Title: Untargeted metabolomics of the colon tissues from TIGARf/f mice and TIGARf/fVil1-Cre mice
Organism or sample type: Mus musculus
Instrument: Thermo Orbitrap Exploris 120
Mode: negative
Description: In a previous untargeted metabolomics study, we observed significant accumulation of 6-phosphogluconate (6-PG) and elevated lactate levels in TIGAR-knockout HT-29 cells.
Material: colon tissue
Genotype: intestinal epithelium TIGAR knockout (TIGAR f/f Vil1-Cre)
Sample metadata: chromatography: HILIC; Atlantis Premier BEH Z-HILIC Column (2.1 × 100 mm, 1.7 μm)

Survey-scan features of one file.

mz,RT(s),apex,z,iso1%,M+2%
636.146,312,1.2e6,-,-,-
440.051,312,4.3e5,-,-,-
228.099,312,3.8e5,-,-,-
242.078,312,3.5e5,-,-,-
344.032,312,1.4e6,-,-,-
74.025,312,1.3e6,-,-,-
112.052,312,3.1e6,-,-,-
210.911,312,7.3e5,-,-,-
196.895,313,1.8e6,-,-,-
179.056,313,1.4e6,-,-,-
264.934,313,5.6e5,-,-,-
161.046,313,2.3e6,1,7,-
99.045,313,6.5e5,-,-,-
462.033,313,5.2e5,-,-,-
686.100,313,4.4e5,-,-,-
178.884,313,3.9e5,-,-,-
101.024,313,7.1e5,-,-,-
83.025,313,6.9e5,-,-,-
168.989,313,9.9e5,-,-,-
340.058,314,4.3e5,1,24,-
321.130,314,2.1e6,1,11,-
141.017,314,2.0e6,1,5,-
112.052,314,3.4e6,-,-,-
102.056,314,6.8e5,-,-,-
307.115,315,1.3e6,1,13,-
796.076,315,3.7e5,1,30,-
147.030,315,1.3e6,-,-,-
418.001,315,1.2e6,1,13,-
165.040,315,1.1e6,-,-,-
684.084,315,8.3e5,1,27,-
774.094,315,7.9e5,1,31,-
174.023,315,6.8e5,-,-,-
319.074,315,5.9e5,-,-,-
744.105,315,4.6e5,1,32,-
562.036,315,8.8e5,-,-,-
364.081,315,4.2e5,-,-,-
225.062,316,2.7e6,1,9,-
87.009,316,2.6e6,1,4,-
195.051,316,1.8e6,-,-,-
304.079,316,1.4e6,1,18,-
280.050,316,9.7e5,1,10,-
335.075,316,9.4e5,-,-,-
432.576,316,7.8e5,-,-,-
413.080,316,6.7e5,-,-,-
83.014,316,4.4e5,-,-,-
129.019,316,2.5e6,-,-,-
298.024,316,2.3e6,1,14,-
115.004,316,1.5e6,-,-,-
231.099,316,1.3e6,-,-,-
101.024,316,1.0e6,-,-,-
99.009,316,6.9e5,-,-,-
853.119,316,5.2e5,1,36,-
232.083,316,4.7e5,-,-,-
351.056,316,3.9e5,-,-,-
188.963,316,3.8e5,-,-,-
209.030,316,3.7e5,-,-,-
283.042,316,3.6e5,-,-,-
165.040,316,2.1e6,1,8,-
425.080,316,8.7e5,-,-,-
245.971,316,5.6e5,-,-,-
270.029,316,4.5e5,-,-,-
172.062,316,3.6e5,-,-,-
183.971,317,1.6e6,-,-,-
993.656,317,1.4e6,2,62,-
73.567,317,1.1e6,-,-,-
650.215,317,1.0e6,1,28,-
96.970,317,6.9e5,-,-,-
969.185,317,4.1e5,-,-,-
194.997,317,3.9e5,-,-,-
403.555,317,3.1e6,2,32,-
71.014,317,2.9e6,-,-,-
168.028,317,2.3e6,-,-,-
831.137,317,2.3e6,1,31,-
253.050,317,1.3e6,-,-,-
85.029,317,1.1e6,-,-,-
331.055,317,9.0e5,-,-,-
110.985,317,8.8e5,-,-,-
130.040,317,6.9e5,-,-,-
246.992,317,5.7e5,-,-,-
124.007,317,5.1e5,-,-,-
255.072,317,4.3e5,-,-,-
408.011,317,3.7e5,-,-,-
218.067,317,3.3e6,1,14,-
808.118,317,2.6e6,1,26,-
100.934,317,1.2e6,-,-,-
687.107,317,9.7e5,1,35,-
777.207,317,5.2e5,-,-,-
556.084,317,4.5e5,-,-,-
396.060,317,4.1e5,-,-,-
580.122,317,2.1e6,1,23,-
378.043,317,1.3e6,-,-,-
203.082,317,7.6e5,-,-,-
847.110,317,6.1e5,-,-,-
541.117,317,5.6e5,-,-,-
673.091,317,4.0e5,-,-,-
606.923,317,3.7e5,-,-,-
795.139,318,1.1e6,-,-,-
337.063,318,8.9e5,-,-,-
114.056,318,6.8e5,-,-,-
958.129,318,6.7e5,-,-,-
